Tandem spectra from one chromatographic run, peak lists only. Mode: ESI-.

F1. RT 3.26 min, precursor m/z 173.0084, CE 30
155.9459 (2), 154.9465 (100), 142.9976 (1), 76.9688 (1), 71.0127 (1)

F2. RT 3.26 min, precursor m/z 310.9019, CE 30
292.8914 (59), 274.8808 (100), 232.9244 (2)

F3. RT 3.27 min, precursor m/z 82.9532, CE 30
82.9531 (100), 66.9582 (4)

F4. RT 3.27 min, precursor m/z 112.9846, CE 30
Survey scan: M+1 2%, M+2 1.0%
112.9845 (7), 95.9514 (1), 68.9947 (100)

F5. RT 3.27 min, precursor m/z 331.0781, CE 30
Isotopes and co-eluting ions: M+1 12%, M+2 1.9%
243.0619 (4), 232.9243 (7), 200.0557 (2), 172.9572 (1), 155.1068 (3), 135.0303 (2), 113.0234 (2), 110.0236 (1), 87.0077 (100), 86.9552 (2)

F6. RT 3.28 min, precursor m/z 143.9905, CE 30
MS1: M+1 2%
109.6827 (6), 107.4342 (6), 95.1578 (5), 75.4963 (5), 61.9872 (100), 52.7976 (5), 50.8422 (5)

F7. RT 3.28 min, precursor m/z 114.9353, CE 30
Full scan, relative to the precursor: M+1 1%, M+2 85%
114.9353 (100), 97.9304 (1), 97.0286 (1), 71.0491 (6)

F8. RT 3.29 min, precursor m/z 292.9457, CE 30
274.8809 (100), 232.9244 (20), 135.0302 (2)

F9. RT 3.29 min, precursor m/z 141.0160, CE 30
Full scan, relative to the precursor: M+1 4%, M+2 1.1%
141.0197 (47), 137.0181 (4), 114.9776 (4), 69.9177 (4), 59.0127 (100), 58.9197 (4)

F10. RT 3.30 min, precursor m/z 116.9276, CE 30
116.9276 (100), 99.9247 (11), 73.0284 (1), 71.0491 (2), 59.0127 (4)

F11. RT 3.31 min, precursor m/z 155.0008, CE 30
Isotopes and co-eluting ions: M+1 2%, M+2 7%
136.9359 (2), 59.0127 (100), 58.9834 (2)

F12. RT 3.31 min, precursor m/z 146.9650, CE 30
146.9647 (3), 61.9873 (100), 57.9746 (4)

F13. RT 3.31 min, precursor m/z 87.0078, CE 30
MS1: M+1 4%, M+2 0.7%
87.0078 (100), 56.9789 (4)

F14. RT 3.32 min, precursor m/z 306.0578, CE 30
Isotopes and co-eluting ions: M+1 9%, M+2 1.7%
61.9873 (100), 61.9556 (1)

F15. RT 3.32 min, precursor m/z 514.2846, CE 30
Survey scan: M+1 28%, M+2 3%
514.2844 (100)

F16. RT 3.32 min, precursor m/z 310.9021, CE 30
292.8915 (55), 274.8809 (100), 232.9245 (2)

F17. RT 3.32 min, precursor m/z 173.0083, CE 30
155.9460 (2), 154.9465 (100), 142.9977 (1), 76.9688 (1), 71.0128 (1)

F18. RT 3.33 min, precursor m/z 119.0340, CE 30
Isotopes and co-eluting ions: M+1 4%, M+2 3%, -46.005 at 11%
79.9563 (100), 69.8968 (19), 61.9872 (33), 59.0128 (22)

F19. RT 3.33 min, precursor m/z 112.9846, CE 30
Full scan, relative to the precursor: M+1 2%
112.9844 (7), 101.9975 (1), 85.0284 (2), 68.9947 (100), 68.9577 (1)

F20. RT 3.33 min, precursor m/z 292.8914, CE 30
292.8914 (23), 274.8808 (100), 232.9244 (20)

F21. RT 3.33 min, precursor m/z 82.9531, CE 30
82.9531 (100), 66.9581 (4)

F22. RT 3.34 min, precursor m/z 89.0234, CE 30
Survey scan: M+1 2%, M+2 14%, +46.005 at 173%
89.0234 (100), 87.0077 (2), 71.0128 (4), 62.0024 (1), 60.9919 (1)

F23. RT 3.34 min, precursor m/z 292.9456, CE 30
274.8808 (100), 232.9243 (18)

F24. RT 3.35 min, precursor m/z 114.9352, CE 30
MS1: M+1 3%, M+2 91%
114.9353 (100), 97.9303 (1), 97.0285 (1), 71.0491 (6)

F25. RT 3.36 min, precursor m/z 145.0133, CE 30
145.0138 (100), 95.0034 (82), 67.9276 (88)

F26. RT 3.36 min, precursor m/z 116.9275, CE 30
116.9277 (100), 99.9248 (10), 73.0284 (1), 71.0491 (2), 59.0127 (4)

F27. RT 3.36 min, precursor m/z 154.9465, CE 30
154.9465 (23), 136.9359 (1), 59.0128 (100), 58.9835 (2)

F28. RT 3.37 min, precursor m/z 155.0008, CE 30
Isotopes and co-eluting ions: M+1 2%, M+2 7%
136.9359 (2), 59.0127 (100), 58.9834 (1)

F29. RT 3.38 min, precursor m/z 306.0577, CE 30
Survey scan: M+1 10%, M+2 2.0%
62.0197 (1), 61.9872 (100), 61.9557 (2)

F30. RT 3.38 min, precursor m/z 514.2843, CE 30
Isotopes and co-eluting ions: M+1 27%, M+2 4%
514.2844 (100)

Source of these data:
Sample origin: Mus musculus
MS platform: Thermo Q Exactive HF-X Orbitrap
Treatment: fed (control)
Genotype: wild type
Method: HILIC negative mode
Extract: acetonitrile/methanol/water 4/4/2
Material: Liver
Project: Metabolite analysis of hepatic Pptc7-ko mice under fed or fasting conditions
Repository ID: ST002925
